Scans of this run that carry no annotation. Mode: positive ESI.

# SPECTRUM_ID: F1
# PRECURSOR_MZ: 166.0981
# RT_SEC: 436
MZ|RelativeIntensity
166.0978|100.0
149.0858|5.5
148.0900|11.7
125.9848|9.0
124.0857|69.9
122.0691|7.6
121.0739|4.6
120.0794|7.4
84.0440|7.4
83.0590|11.5

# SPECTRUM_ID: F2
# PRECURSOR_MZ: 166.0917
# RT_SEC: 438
MZ|RelativeIntensity
150.0707|5.4
149.0730|6.6
148.0862|5.2
140.0723|3.9
125.0736|10.2
124.0876|100.0
84.9593|7.7

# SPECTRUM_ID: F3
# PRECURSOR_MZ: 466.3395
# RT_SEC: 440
MZ|RelativeIntensity
464.3206|27.9
464.2850|20.2
449.3269|17.4
448.3132|16.0
446.2687|10.1
431.2949|10.8
392.3009|10.1
313.3169|10.8
312.3249|44.6
295.3214|13.2
294.3186|100.0
292.3062|11.8
291.0740|16.4
177.0920|8.7
165.0917|11.5
155.0049|13.6
149.0866|11.2
135.0053|9.8

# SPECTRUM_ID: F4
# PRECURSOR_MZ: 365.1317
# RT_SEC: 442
MZ|RelativeIntensity
365.1368|100.0
363.3749|5.7
363.3452|8.1
347.0993|8.4
334.2963|5.4
322.1511|7.5
304.1574|6.3
293.2708|6.9
249.1022|8.4
245.0675|8.1
239.0830|5.1
213.0466|16.0
204.9332|9.6
197.0430|7.5
127.1082|7.5
95.0878|10.8
87.0448|5.4

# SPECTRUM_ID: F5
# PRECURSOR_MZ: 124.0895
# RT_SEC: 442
MZ|RelativeIntensity
124.0874|100.0
107.0581|1.1
84.0416|1.4

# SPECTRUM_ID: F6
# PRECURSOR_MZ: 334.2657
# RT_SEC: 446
MZ|RelativeIntensity
332.2917|28.6
332.1871|32.5
306.2503|35.1
291.1109|24.7
241.2567|23.4
228.1226|27.3
221.0753|27.3
185.1315|46.8
153.1616|41.6
149.0636|100.0
149.0126|27.3
145.0599|40.3
105.0429|32.5
93.0564|87.0
75.0385|29.9

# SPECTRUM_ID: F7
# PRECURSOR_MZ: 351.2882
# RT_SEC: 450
MZ|RelativeIntensity
351.2895|100.0
349.1769|7.5
349.1501|5.6
329.1645|8.5
292.1662|4.9
292.0489|6.6
285.0110|7.5
234.1136|6.6
222.9791|5.8
221.1198|8.3
211.1530|5.6
195.1068|6.1
184.0713|6.3
181.0558|6.1
146.9965|6.6
138.0569|6.1
131.0897|4.6
80.9334|5.1

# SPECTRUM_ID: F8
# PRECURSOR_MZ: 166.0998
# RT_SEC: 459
MZ|RelativeIntensity
166.0997|100.0
150.9987|6.7
149.0598|9.9
148.0846|4.2
125.0737|7.6
124.0878|100.0
123.0824|4.4
84.0800|3.0

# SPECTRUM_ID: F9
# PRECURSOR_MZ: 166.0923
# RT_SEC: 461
MZ|RelativeIntensity
148.0767|3.1
126.0784|4.5
125.0728|11.1
124.0878|100.0
123.0930|3.4
120.0840|4.6
115.9646|5.4
108.0067|4.9
84.0776|2.2
84.0424|4.6

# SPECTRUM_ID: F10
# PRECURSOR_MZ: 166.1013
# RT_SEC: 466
MZ|RelativeIntensity
166.0983|100.0
148.0883|6.7
125.0720|13.4
124.0875|79.8
124.0452|4.8
122.0609|2.6
120.0779|10.9
108.0564|3.0
85.0468|2.5
84.0456|3.1
81.0453|3.4

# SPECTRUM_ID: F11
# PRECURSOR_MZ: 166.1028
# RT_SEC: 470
MZ|RelativeIntensity
149.0753|2.9
148.0887|13.9
125.0721|3.3
124.0873|100.0
120.0807|7.8
120.0501|2.7
109.0776|4.5
108.0084|2.3
107.0591|7.6
81.0396|2.5

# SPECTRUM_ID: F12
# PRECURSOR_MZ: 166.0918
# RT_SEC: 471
MZ|RelativeIntensity
151.0129|2.3
149.0742|6.2
148.0879|10.7
136.1013|3.4
125.0904|5.6
125.0721|2.7
124.0866|100.0
124.0564|2.2
120.0807|4.2

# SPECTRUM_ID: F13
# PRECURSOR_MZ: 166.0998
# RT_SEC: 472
MZ|RelativeIntensity
166.0996|73.5
149.0786|3.2
148.0856|7.8
126.0735|3.6
125.0861|6.1
124.0884|100.0
123.0848|5.4
120.0811|3.9
107.0635|4.1
105.8995|5.6
82.0634|3.2

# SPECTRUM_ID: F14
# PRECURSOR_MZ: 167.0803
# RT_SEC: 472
MZ|RelativeIntensity
167.0807|9.9
151.0130|3.7
150.0692|3.0
149.0918|7.0
149.0680|5.6
145.0763|3.0
126.0790|7.4
125.0847|15.0
124.0876|100.0
121.0830|3.0
110.1482|6.2
82.0265|6.0
80.9493|2.8

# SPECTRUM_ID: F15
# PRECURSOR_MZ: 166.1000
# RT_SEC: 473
MZ|RelativeIntensity
166.0989|100.0
150.0865|5.2
149.0803|3.7
126.0658|3.1
125.0773|6.5
124.0876|67.8
123.0913|1.8
120.9757|1.7
120.0813|4.0
85.0379|1.8
84.0583|2.8
81.0257|2.6

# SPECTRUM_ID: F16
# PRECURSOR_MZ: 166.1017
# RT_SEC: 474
MZ|RelativeIntensity
166.0993|100.0
156.0001|2.9
151.0146|1.5
149.0912|2.2
148.0866|6.2
125.1083|1.9
125.0823|4.3
124.0875|70.8
123.0908|3.5
107.9666|1.6
107.0608|6.9
97.0800|2.0

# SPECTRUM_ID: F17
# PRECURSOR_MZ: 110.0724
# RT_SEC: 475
MZ|RelativeIntensity
110.0733|100.0
107.0135|6.5
106.0141|15.5
97.0107|51.9
96.0146|10.9
88.0033|7.6

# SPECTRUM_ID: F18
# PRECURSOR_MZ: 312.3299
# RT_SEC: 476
MZ|RelativeIntensity
312.3276|100.0
272.9609|7.4
271.2869|12.7
270.2794|24.9
270.2504|6.5
256.8776|5.9
253.9284|5.9
243.9371|5.7
238.1207|7.9
197.0780|5.9
197.0187|6.2
187.0009|8.8
169.0328|7.6
149.0595|9.1
149.0247|8.5
126.0940|10.8
111.0813|7.6
87.9734|6.5

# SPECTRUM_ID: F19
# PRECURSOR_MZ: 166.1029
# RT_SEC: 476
MZ|RelativeIntensity
149.0814|12.0
148.0731|6.1
126.8986|3.4
126.0689|5.7
125.1417|5.7
125.0891|18.9
125.0715|4.2
124.0878|100.0
124.0578|2.9
123.0937|6.7
120.0805|6.1
111.0790|4.5
107.0573|8.4
87.9046|7.7
81.0439|5.2

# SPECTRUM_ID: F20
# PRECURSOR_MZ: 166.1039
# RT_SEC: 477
MZ|RelativeIntensity
151.0175|4.8
150.0666|3.0
148.0786|3.3
142.9723|2.8
133.9757|3.3
126.0680|3.8
125.0881|12.3
125.0706|9.0
124.0873|100.0
107.0604|6.0
84.0469|8.5
81.0415|10.3
80.9504|4.0

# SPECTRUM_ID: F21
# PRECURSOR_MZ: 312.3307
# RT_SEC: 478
MZ|RelativeIntensity
312.3308|100.0
310.3199|15.2
295.2237|6.7
283.9012|12.5
271.1687|5.8
270.2817|18.3
267.2180|7.9
239.1589|7.3
184.8878|11.0
182.0193|5.5
174.1057|7.0
168.0391|6.7
159.0616|8.2
149.0672|12.8
106.9490|6.7

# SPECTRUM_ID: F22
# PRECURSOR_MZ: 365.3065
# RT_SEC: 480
MZ|RelativeIntensity
365.3053|100.0
363.1815|4.8
363.0495|3.9
335.3012|4.1
323.1665|2.9
322.9660|3.1
309.1801|2.9
303.2381|3.8
226.9501|3.8
205.1179|2.9
185.8897|8.4
173.0988|2.9
171.1152|4.3
149.0147|6.7
138.9339|3.1
127.1144|3.6
90.9776|4.9

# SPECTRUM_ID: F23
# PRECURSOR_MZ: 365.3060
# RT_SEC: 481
MZ|RelativeIntensity
365.3073|100.0
307.1580|2.4
305.1332|3.3
252.8401|2.3
250.8817|2.6
243.0957|5.4
234.7354|6.1
226.9488|4.6
192.0893|2.8
184.8890|9.4
157.0486|2.8
152.9663|2.7
149.0240|2.3
105.0610|3.6
87.0455|7.1

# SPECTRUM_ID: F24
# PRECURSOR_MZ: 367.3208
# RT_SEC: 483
MZ|RelativeIntensity
367.3222|100.0
365.3008|6.2
365.1879|4.4
365.1399|39.3
364.9812|3.3
356.0232|3.7
342.1698|3.4
281.1018|3.3
267.0863|3.0
265.1546|3.3
252.8910|4.3
243.1027|3.0
218.1096|2.8
195.0964|3.9
185.8877|3.1
183.0740|3.2
180.1156|5.7
123.0805|4.0

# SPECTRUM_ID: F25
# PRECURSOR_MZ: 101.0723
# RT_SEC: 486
MZ|RelativeIntensity
101.0728|100.0
89.0029|7.9
83.0865|15.8
83.0718|7.4

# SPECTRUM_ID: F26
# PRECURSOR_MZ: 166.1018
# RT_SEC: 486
MZ|RelativeIntensity
166.0986|100.0
150.0350|2.8
149.0951|11.0
148.0871|6.1
137.0962|2.8
125.0898|16.9
125.0741|6.5
124.0877|90.3
123.0803|7.6
110.0757|3.4
108.0639|2.7
107.0605|10.0
102.0769|4.4

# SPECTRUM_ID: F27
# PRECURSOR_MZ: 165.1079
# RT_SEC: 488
MZ|RelativeIntensity
150.0731|5.6
148.0888|20.5
148.0691|5.9
147.0882|4.6
131.0470|4.9
125.1096|4.6
125.0878|9.5
125.0687|7.1
124.0867|100.0
123.0965|7.1
120.0843|5.4
84.0439|6.1

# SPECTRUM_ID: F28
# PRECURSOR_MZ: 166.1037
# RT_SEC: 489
MZ|RelativeIntensity
149.0718|3.5
148.0952|5.4
144.9541|2.4
138.0530|3.6
137.1058|3.6
126.0057|2.4
125.0919|6.6
125.0722|3.2
124.0878|100.0
123.0933|2.8
120.0797|3.4
110.0842|2.4
109.0696|3.8
107.0612|2.6
96.0820|3.1
80.0503|5.5

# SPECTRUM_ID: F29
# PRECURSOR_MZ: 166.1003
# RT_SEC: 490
MZ|RelativeIntensity
166.0986|99.8
149.0927|6.0
148.0886|12.2
147.0901|2.5
126.0951|3.8
126.0019|2.3
125.0834|10.0
124.0873|100.0
123.9239|4.3
123.0947|5.1
121.0775|3.1
109.0766|3.3
84.0635|3.6
84.0452|2.5

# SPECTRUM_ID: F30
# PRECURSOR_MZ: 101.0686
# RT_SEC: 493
MZ|RelativeIntensity
101.0715|100.0
92.9492|5.2

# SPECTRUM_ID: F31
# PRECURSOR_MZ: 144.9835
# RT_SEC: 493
MZ|RelativeIntensity
144.9819|21.3
131.9666|6.6
122.9638|2.6
121.9666|100.0
104.0461|10.9
85.0407|3.4

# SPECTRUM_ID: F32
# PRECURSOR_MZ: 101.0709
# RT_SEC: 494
MZ|RelativeIntensity
101.0717|100.0
83.0886|7.4

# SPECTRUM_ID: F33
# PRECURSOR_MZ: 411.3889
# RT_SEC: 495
MZ|RelativeIntensity
409.2099|11.1
409.0007|4.7
393.3699|7.6
321.1758|5.6
310.8146|7.9
282.9781|5.3
267.2506|5.6
219.1433|5.3
217.2016|6.7
211.0231|5.0
179.1012|5.6
171.0278|5.6
127.1120|36.3
109.1023|100.0
80.9472|7.6

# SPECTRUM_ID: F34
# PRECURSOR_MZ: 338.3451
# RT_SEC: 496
MZ|RelativeIntensity
336.2668|61.9
336.1941|85.8
296.1069|50.0
263.9411|52.4
254.2483|50.0
226.2149|47.6
226.1087|57.2
212.2083|100.0
197.1919|45.2
195.1761|50.0
181.1507|57.2
169.0341|50.0
165.1584|42.9
153.1617|42.9
107.0876|50.0
81.0725|97.6

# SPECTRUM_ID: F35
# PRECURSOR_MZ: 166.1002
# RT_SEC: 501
MZ|RelativeIntensity
166.0993|100.0
150.0696|4.3
149.0759|3.2
148.0860|6.1
139.1230|2.0
133.0846|2.1
126.1487|1.9
126.0658|2.7
125.0775|9.7
124.0878|97.6
120.0810|2.1
108.0075|3.0
107.0612|10.6
84.0426|5.1
82.9482|3.3
81.0415|3.0

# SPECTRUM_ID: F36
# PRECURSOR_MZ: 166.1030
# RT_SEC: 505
MZ|RelativeIntensity
166.1002|100.0
152.0724|1.5
150.0697|2.3
149.0737|2.1
148.0910|7.0
138.1075|2.0
126.0610|1.6
125.0877|5.5
125.0741|3.5
124.0884|63.3
121.0095|1.4
120.0815|2.1
107.0587|2.4
85.0435|1.9
84.0635|1.6
84.0435|4.0
81.0415|2.8
78.9710|1.9

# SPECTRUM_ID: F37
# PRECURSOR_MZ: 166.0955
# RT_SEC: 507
MZ|RelativeIntensity
149.0734|4.6
148.0913|8.5
125.0867|7.7
125.0711|11.1
124.0879|100.0
123.0854|3.6
120.0824|2.5
108.0754|3.0
107.0629|4.3
99.0590|1.7
86.0594|3.0
84.0476|5.3
83.0600|9.7

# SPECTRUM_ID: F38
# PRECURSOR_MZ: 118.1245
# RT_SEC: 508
MZ|RelativeIntensity
118.1227|100.0
100.1119|36.5
97.0110|18.8
94.9431|11.7
91.0541|13.7
76.9312|9.6

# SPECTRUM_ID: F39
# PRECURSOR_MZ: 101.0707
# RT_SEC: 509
MZ|RelativeIntensity
101.0727|100.0
83.0854|10.8
82.0652|2.1

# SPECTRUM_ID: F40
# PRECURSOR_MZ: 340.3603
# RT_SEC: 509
MZ|RelativeIntensity
340.3619|100.0
338.3428|10.6
338.1136|31.1
322.2639|7.6
308.2722|6.3
286.3115|7.6
283.1839|6.3
204.0687|6.6
163.0812|6.6
111.0764|8.2

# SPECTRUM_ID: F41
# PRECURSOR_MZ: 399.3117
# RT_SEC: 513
MZ|RelativeIntensity
399.3066|100.0
397.4490|8.5
397.2881|10.8
358.1696|6.3
353.1669|6.6
284.8099|7.9
257.0564|6.6
254.1014|8.2
230.8980|11.1
186.1698|7.3
184.8859|12.0
166.0631|5.7
153.0727|6.6
151.1764|6.6
140.9574|9.8
120.9902|7.0
104.0075|8.9
90.9727|9.5

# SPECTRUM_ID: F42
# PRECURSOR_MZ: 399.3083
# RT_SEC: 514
MZ|RelativeIntensity
399.3124|100.0
397.2944|14.4
397.1832|7.4
357.1561|5.6
285.8223|6.2
252.1213|6.4
234.0232|5.9
205.1149|7.7
184.8878|22.0
181.9470|7.2
179.0700|7.7
158.9653|5.9
147.0095|5.9
142.9394|6.4
136.1061|8.7
135.0020|8.7
125.0996|5.9
90.9773|9.5

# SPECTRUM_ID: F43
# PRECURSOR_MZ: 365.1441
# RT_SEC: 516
MZ|RelativeIntensity
363.1560|52.0
362.3068|37.3
349.2053|38.7
320.8405|50.7
317.1214|36.0
307.1385|32.0
305.1305|29.3
270.8925|48.0
250.1171|34.7
234.2164|28.0
226.9594|60.0
184.8854|100.0
162.9048|29.3
158.9595|28.0
150.0290|42.7
90.9786|56.0
82.9481|28.0
80.9482|61.3

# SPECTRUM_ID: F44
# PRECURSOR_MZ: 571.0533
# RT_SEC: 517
MZ|RelativeIntensity
571.0549|100.0
569.3602|8.6
569.2550|7.8
568.5657|12.7
515.5328|6.2
445.2814|7.6
437.1183|8.0
360.0364|6.4
313.0546|7.2
295.8902|9.6
291.2159|6.6
273.1900|6.4
228.8285|6.8
186.1242|11.7
184.8954|9.6
117.0882|12.5
87.0426|8.0
81.0300|22.0

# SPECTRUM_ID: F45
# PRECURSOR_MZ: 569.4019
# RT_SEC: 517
MZ|RelativeIntensity
567.5867|67.2
567.4966|46.9
549.0996|46.9
545.8787|62.5
389.2479|78.1
302.2083|100.0
295.8907|53.1
273.1903|50.0
244.1614|46.9
229.0875|45.3
215.1439|79.7
207.1725|46.9
186.1209|54.7
184.8918|46.9
183.0914|46.9
176.1398|50.0
102.0134|45.3
81.0295|65.6

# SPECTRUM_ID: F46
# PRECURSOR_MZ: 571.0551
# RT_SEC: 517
MZ|RelativeIntensity
571.0530|100.0
568.5659|11.1
563.3724|7.1
558.8931|7.8
496.7111|10.1
300.2957|8.4
286.8610|9.4
273.1857|8.2
248.1661|6.9
247.8352|7.3
244.1696|8.4
243.8490|10.7
215.1497|7.3
186.1252|10.3
164.0096|12.6
117.0897|19.1
100.0469|6.7
87.0448|10.1

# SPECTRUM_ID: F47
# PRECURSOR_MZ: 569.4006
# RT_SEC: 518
MZ|RelativeIntensity
567.6445|31.2
567.3592|35.4
560.9240|49.0
512.6971|40.6
436.9922|36.5
311.2088|31.2
295.8990|39.6
284.8103|38.5
282.2846|61.5
233.1752|64.6
226.9414|32.3
215.1465|37.5
186.1178|34.4
175.1296|43.8
173.1570|33.3
146.9149|33.3
125.0942|31.2
81.0298|100.0

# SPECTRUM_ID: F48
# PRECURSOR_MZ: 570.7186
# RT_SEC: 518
MZ|RelativeIntensity
570.7213|100.0
568.5566|8.7
568.2979|4.6
567.3661|6.2
563.3759|4.6
495.1145|4.7
351.2313|6.3
325.2250|6.9
282.2753|5.8
267.1829|8.5
244.1700|9.0
233.1761|15.8
215.1463|11.5
184.8894|5.7
175.1326|10.1
117.0912|18.3
101.0956|8.3
81.0297|18.7

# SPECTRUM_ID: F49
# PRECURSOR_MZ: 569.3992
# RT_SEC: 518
MZ|RelativeIntensity
567.3931|42.7
467.7689|40.4
429.2904|32.6
424.7163|39.3
371.2519|40.4
347.7924|40.4
311.2051|38.2
287.1976|39.3
273.1838|39.3
247.8231|35.9
228.8168|39.3
226.9582|44.9
215.1356|40.4
186.1250|100.0
175.1292|42.7
124.9392|44.9
117.0881|75.3
101.0973|35.9

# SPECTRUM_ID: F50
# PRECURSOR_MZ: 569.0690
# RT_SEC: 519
MZ|RelativeIntensity
505.3425|25.0
430.9240|36.8
411.8963|26.3
389.2464|25.7
352.8002|25.0
299.2165|24.3
292.2235|26.3
283.2838|31.6
282.2751|55.3
273.1867|25.7
248.1495|25.0
247.8317|30.3
244.1665|32.9
215.1451|89.5
184.8841|27.0
175.1389|36.2
117.0882|29.6
81.0309|100.0

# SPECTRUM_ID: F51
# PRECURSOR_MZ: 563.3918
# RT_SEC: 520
MZ|RelativeIntensity
561.3922|21.7
561.3308|100.0
560.5332|22.0
560.3773|26.7
503.2444|10.4
310.3110|18.4
282.2784|13.1
247.8333|10.1
233.1607|14.2
226.9483|10.1
214.1377|9.8
189.9758|12.2
186.1217|30.6
175.1338|21.1
135.0945|9.8
90.9762|12.2
81.0299|16.6
80.9491|12.5

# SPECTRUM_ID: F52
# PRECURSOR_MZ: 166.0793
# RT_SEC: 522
MZ|RelativeIntensity
157.8324|2.2
150.0827|1.7
149.0923|2.2
149.0553|3.3
148.0884|11.4
137.1074|1.3
126.0686|1.1
125.0897|8.8
124.0858|100.0
123.0935|4.0
121.0712|2.3
120.0813|2.5
120.0639|1.4
114.0235|1.8
108.0085|1.4
107.0609|5.3
84.0455|3.1
83.0650|2.0

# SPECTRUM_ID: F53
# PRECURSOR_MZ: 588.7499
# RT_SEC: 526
MZ|RelativeIntensity
585.9712|53.1
576.3322|53.1
554.8790|57.1
547.1042|73.5
525.8427|69.4
440.0638|61.2
438.2749|61.2
371.2474|51.1
352.8037|100.0
332.1485|55.1
329.1701|81.7
281.9292|61.2
233.0167|53.1
195.9655|55.1
184.8915|61.2
111.0438|69.4
101.0691|51.1
81.0307|79.6

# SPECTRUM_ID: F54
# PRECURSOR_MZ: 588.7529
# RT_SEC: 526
MZ|RelativeIntensity
586.4938|40.8
584.8676|53.5
410.7658|42.3
325.2265|50.7
303.8433|40.8
286.8542|84.5
244.1668|42.3
242.8443|42.3
235.9525|39.4
233.1774|40.8
229.1495|43.7
215.1481|100.0
190.9029|42.3
175.1319|66.2
148.9358|47.9
132.9911|42.3
117.0911|53.5
81.0277|43.7

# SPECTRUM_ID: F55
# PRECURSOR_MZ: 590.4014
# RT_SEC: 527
MZ|RelativeIntensity
590.3973|100.0
588.5508|57.2
588.3839|8.4
587.5496|97.4
587.3949|6.3
302.2064|8.3
291.2284|8.2
284.8136|9.7
267.1811|7.1
264.2612|7.7
247.8188|6.9
244.1602|5.2
236.2327|5.6
215.1500|5.5
186.1248|18.5
184.8923|6.8
117.0900|10.9
81.0286|9.4

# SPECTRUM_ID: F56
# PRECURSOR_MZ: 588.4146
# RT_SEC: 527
MZ|RelativeIntensity
586.4885|36.8
563.3841|32.4
516.8710|43.8
429.3008|46.5
346.8089|40.3
325.2347|43.0
317.8757|30.7
313.2144|33.3
302.7150|58.8
286.8016|39.5
283.1158|37.7
244.1629|55.2
242.8503|31.6
215.1407|35.1
184.8855|51.7
176.1341|32.4
175.1333|69.3
117.0914|100.0

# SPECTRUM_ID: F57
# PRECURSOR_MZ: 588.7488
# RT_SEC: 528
MZ|RelativeIntensity
558.2637|18.8
418.9538|14.6
409.7927|14.6
352.9016|21.5
306.2048|23.8
291.2148|17.3
267.1788|21.5
249.9473|15.4
244.1641|37.3
233.1689|18.8
216.9271|16.2
215.1454|100.0
186.1256|88.1
184.8879|37.7
175.1315|25.8
117.0917|25.4
99.0793|17.7
81.0309|71.2

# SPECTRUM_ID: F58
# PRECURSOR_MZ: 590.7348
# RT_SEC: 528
MZ|RelativeIntensity
590.7365|100.0
588.6274|5.4
588.5522|38.9
588.4926|8.5
588.3796|5.4
587.5510|65.2
587.5047|13.6
430.2925|6.9
380.2537|5.4
331.2492|5.4
265.2875|6.1
247.8378|10.7
215.1465|10.4
186.1230|11.7
184.8913|7.2
175.1350|14.6
117.0900|11.2
81.0293|11.9

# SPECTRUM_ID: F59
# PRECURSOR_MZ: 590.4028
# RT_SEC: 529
MZ|RelativeIntensity
590.4012|100.0
588.5549|33.0
588.4490|4.0
588.3802|3.6
587.5505|56.9
273.1945|3.4
264.2701|8.7
244.1615|10.8
236.2369|3.5
233.1775|8.0
233.0290|3.6
215.1464|6.0
186.1240|7.6
184.8930|4.6
175.1343|4.8
117.0908|18.6
99.0789|3.4
81.0306|12.5

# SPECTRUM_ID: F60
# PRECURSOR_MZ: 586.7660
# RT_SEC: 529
MZ|RelativeIntensity
583.9020|33.3
583.3605|52.2
494.9040|36.5
291.2212|27.1
273.1850|43.4
248.1667|47.8
247.8259|56.6
244.1647|89.3
233.1780|42.1
215.1444|32.1
200.9538|25.1
186.1246|95.0
184.8920|44.7
175.1345|39.6
117.0911|100.0
115.0751|25.8
81.0295|39.0
80.9467|25.1

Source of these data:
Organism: Homo sapiens
Instrument: impact
This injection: clinical group: healthy; extract: ethanol-water (9:1); time: day 18; method: C18 reverse phase, ESI positive, Maxis Impact HD; material: feces
Title: Malawi Legume Study
